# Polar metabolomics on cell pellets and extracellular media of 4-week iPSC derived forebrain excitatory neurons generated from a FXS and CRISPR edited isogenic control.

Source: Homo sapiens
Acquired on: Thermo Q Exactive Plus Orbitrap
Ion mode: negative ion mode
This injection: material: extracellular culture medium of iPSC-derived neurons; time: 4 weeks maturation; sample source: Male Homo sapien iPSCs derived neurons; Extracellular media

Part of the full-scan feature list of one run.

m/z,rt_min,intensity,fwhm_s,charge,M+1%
212.057,15.81,7.7e4,15,-,-
258.100,15.81,7.6e4,4,-,-
218.104,15.81,7.5e4,6,-,-
186.067,15.81,7.3e4,9,-,-
129.030,15.81,7.3e4,15,-,-
196.935,15.81,7.3e4,168,-,-
234.100,15.81,7.0e4,4,-,-
139.014,15.81,7.0e4,6,-,-
267.100,15.81,6.9e4,7,-,-
257.116,15.81,6.8e4,6,-,-
160.070,15.81,6.6e4,7,-,-
182.046,15.81,6.2e4,19,-,-
206.068,15.81,6.1e4,19,-,-
227.068,15.81,6.1e4,5,-,-
282.111,15.81,6.1e4,4,-,-
158.054,15.81,6.0e4,12,-,-
239.069,15.81,6.0e4,4,-,-
223.074,15.81,6.0e4,5,-,-
135.038,15.81,5.9e4,12,-,-
257.079,15.81,5.6e4,6,-,-
256.084,15.81,5.6e4,6,-,-
99.044,15.81,5.5e4,38,-,-
110.071,15.81,5.4e4,10,-,-
215.057,15.81,5.4e4,15,-,-
201.041,15.81,5.2e4,6,-,-
269.116,15.82,5.8e4,12,-,-
180.957,15.84,2.5e5,186,-,-
246.930,15.84,1.4e5,166,-,-
128.071,15.84,6.4e4,64,-,-
109.076,15.84,6.1e4,42,-,-
208.097,15.84,5.8e4,98,-,-
118.008,15.86,8.3e4,76,-,-
354.879,15.86,6.0e4,95,-,-
204.913,15.88,5.6e4,9,-,-
185.111,15.88,5.5e4,9,-,-
140.977,15.91,6.4e4,51,-,-
84.942,15.91,5.2e4,7,-,-
107.037,15.93,7.0e4,6,-,-
144.974,15.93,6.3e4,7,-,-
93.000,15.96,1.1e5,179,-,-
178.933,15.96,8.6e4,165,-,-
242.105,16.01,4.0e5,3,-,-
182.056,16.01,3.9e5,6,-,-
136.014,16.01,3.8e5,6,-,-
244.084,16.01,3.8e5,3,1,7
243.100,16.01,3.6e5,3,1,9
109.003,16.01,3.5e5,6,-,-
141.066,16.01,3.5e5,6,-,-
240.089,16.01,3.5e5,3,-,-
126.019,16.01,3.5e5,6,-,-
180.041,16.01,3.5e5,6,-,-
220.084,16.01,3.3e5,3,-,-
223.074,16.01,3.1e5,3,1,6
207.052,16.01,3.1e5,6,-,-
259.095,16.01,3.1e5,3,-,-
129.029,16.01,3.0e5,6,-,-
112.003,16.01,2.9e5,6,-,-
127.014,16.01,2.9e5,6,-,-
194.057,16.01,2.9e5,4,-,-
156.041,16.01,2.8e5,4,-,-
246.100,16.01,2.8e5,3,-,-
106.048,16.01,2.8e5,6,-,-
201.089,16.01,2.8e5,6,-,-
237.089,16.01,2.8e5,3,1,10
227.068,16.01,2.7e5,3,-,-
119.043,16.01,2.6e5,4,-,-
267.100,16.01,2.6e5,3,1,9
72.992,16.01,2.5e5,7,-,-
96.019,16.01,2.4e5,6,-,-
221.068,16.01,2.4e5,3,-,-
257.080,16.01,2.4e5,3,-,-
234.100,16.01,2.4e5,3,-,-
168.077,16.01,2.3e5,6,-,-
257.116,16.01,2.3e5,3,-,-
229.073,16.01,2.2e5,3,-,-
224.094,16.01,2.2e5,3,1,11
256.084,16.01,2.1e5,3,-,-
233.068,16.01,2.1e5,3,-,-
195.052,16.01,2.1e5,6,-,-
187.073,16.01,2.1e5,4,-,-
72.008,16.01,2.1e5,14,-,-
235.083,16.01,2.0e5,3,-,-
152.082,16.01,2.0e5,6,-,-
85.003,16.01,2.0e5,6,-,-
131.043,16.01,1.9e5,4,-,-
209.068,16.01,1.9e5,4,-,-
282.111,16.01,1.9e5,3,-,-
85.039,16.01,1.9e5,6,-,-
223.083,16.01,1.9e5,3,-,-
245.079,16.01,1.9e5,3,-,-
130.050,16.01,1.8e5,20,-,-
139.061,16.01,1.8e5,6,-,-
171.030,16.01,1.8e5,4,-,-
154.025,16.01,1.8e5,4,-,-
285.111,16.01,1.8e5,3,-,-
268.096,16.01,1.7e5,3,-,-
256.095,16.01,1.7e5,3,-,-
227.105,16.01,1.7e5,3,-,-
252.089,16.01,1.6e5,3,1,17
231.100,16.01,1.6e5,3,-,-
283.095,16.01,1.6e5,3,-,-
238.084,16.01,1.6e5,3,-,-
247.095,16.01,1.6e5,3,-,-
264.101,16.01,1.5e5,3,-,-
270.100,16.01,1.5e5,3,-,-
233.104,16.01,1.5e5,3,-,-
134.054,16.01,1.5e5,10,-,-
99.055,16.01,1.4e5,6,-,-
238.073,16.01,1.4e5,3,1,23
249.090,16.01,1.4e5,3,-,-
228.053,16.01,1.4e5,3,-,-
235.074,16.01,1.4e5,3,-,-
279.100,16.01,1.3e5,3,1,16
294.112,16.01,1.3e5,3,-,-
88.003,16.01,1.3e5,6,-,-
269.080,16.01,1.3e5,3,-,-
162.055,16.01,1.3e5,6,-,-
265.085,16.01,1.3e5,3,-,-
226.110,16.01,1.2e5,3,-,-
110.071,16.01,1.2e5,14,-,-
286.106,16.01,1.2e5,3,-,-
278.116,16.01,1.2e5,3,-,-
243.064,16.01,1.2e5,3,-,-
140.034,16.01,1.2e5,10,-,-
224.058,16.01,1.2e5,3,-,-
272.116,16.01,1.2e5,3,-,-
281.116,16.01,1.2e5,7,-,-
266.105,16.01,1.1e5,4,1,24
102.018,16.01,1.1e5,6,-,-
266.116,16.01,1.1e5,3,-,-
244.120,16.01,1.0e5,3,-,-
222.099,16.01,1.0e5,3,-,-
229.084,16.01,3.0e5,3,-,-
255.100,16.01,2.8e5,3,1,11
253.085,16.01,2.3e5,3,-,-
239.105,16.01,2.1e5,3,1,9
271.095,16.01,2.0e5,3,-,-
258.100,16.01,2.0e5,3,-,-
231.089,16.01,2.0e5,3,-,-
269.116,16.01,1.8e5,3,-,-
242.068,16.01,1.6e5,3,-,-
248.079,16.01,1.6e5,3,-,-
239.069,16.01,1.5e5,3,-,-
252.100,16.01,1.4e5,3,-,-
273.111,16.01,1.4e5,3,-,-
254.105,16.01,1.4e5,3,-,-
260.079,16.01,1.3e5,3,-,-
251.105,16.01,1.3e5,3,1,16
297.111,16.01,9.7e4,6,-,-
270.111,16.01,9.5e4,3,-,-
312.122,16.01,8.6e4,6,-,-
306.111,16.01,7.9e4,6,-,-
262.095,16.01,7.8e4,4,-,-
299.127,16.01,7.3e4,4,-,-
247.084,16.01,7.2e4,6,-,-
274.095,16.01,7.2e4,4,-,-
301.106,16.01,6.9e4,6,-,-
310.106,16.01,6.9e4,6,-,-
289.106,16.01,6.8e4,6,-,-
248.115,16.01,6.6e4,6,-,-
292.096,16.01,6.5e4,9,-,-
287.090,16.01,6.5e4,6,-,-
272.079,16.01,6.4e4,6,-,-
287.127,16.01,6.2e4,6,-,-
284.091,16.01,6.2e4,6,-,-
328.117,16.01,6.1e4,6,-,-
261.111,16.01,6.1e4,6,-,-
253.121,16.01,6.1e4,6,-,-
284.127,16.01,6.0e4,9,-,-
254.069,16.01,6.0e4,6,-,-
236.079,16.01,6.0e4,6,-,-
321.122,16.01,6.0e4,6,-,-
276.101,16.01,5.9e4,6,-,-
263.105,16.01,5.8e4,6,-,-
276.110,16.01,5.7e4,6,-,-
271.132,16.01,5.6e4,6,-,-
326.138,16.01,5.6e4,6,-,-
300.122,16.01,5.5e4,6,-,-
299.090,16.01,5.3e4,6,-,-
246.063,16.01,5.3e4,6,-,-
134.046,16.03,3.0e5,316,-,-
71.012,16.03,1.2e5,36,-,-
250.095,16.03,7.0e4,3,-,-
231.052,16.03,5.8e4,9,-,-
376.861,16.03,5.4e4,55,-,-
234.063,16.03,5.3e4,4,-,-
275.090,16.03,5.3e4,6,-,-
328.879,16.05,5.5e4,32,-,-
225.078,16.08,8.0e4,6,-,-
418.867,16.08,5.8e4,4,-,-
123.044,16.10,1.2e5,12,-,-
144.066,16.10,9.7e4,6,-,-
129.045,16.10,8.3e4,6,-,-
145.086,16.10,6.5e4,7,-,-
238.109,16.10,6.1e4,4,-,-
414.846,16.10,5.9e4,4,-,-
253.218,16.10,5.7e4,4,-,-
186.067,16.13,1.9e5,12,-,-
112.003,16.13,1.0e5,6,-,-
170.996,16.13,9.8e4,6,-,-
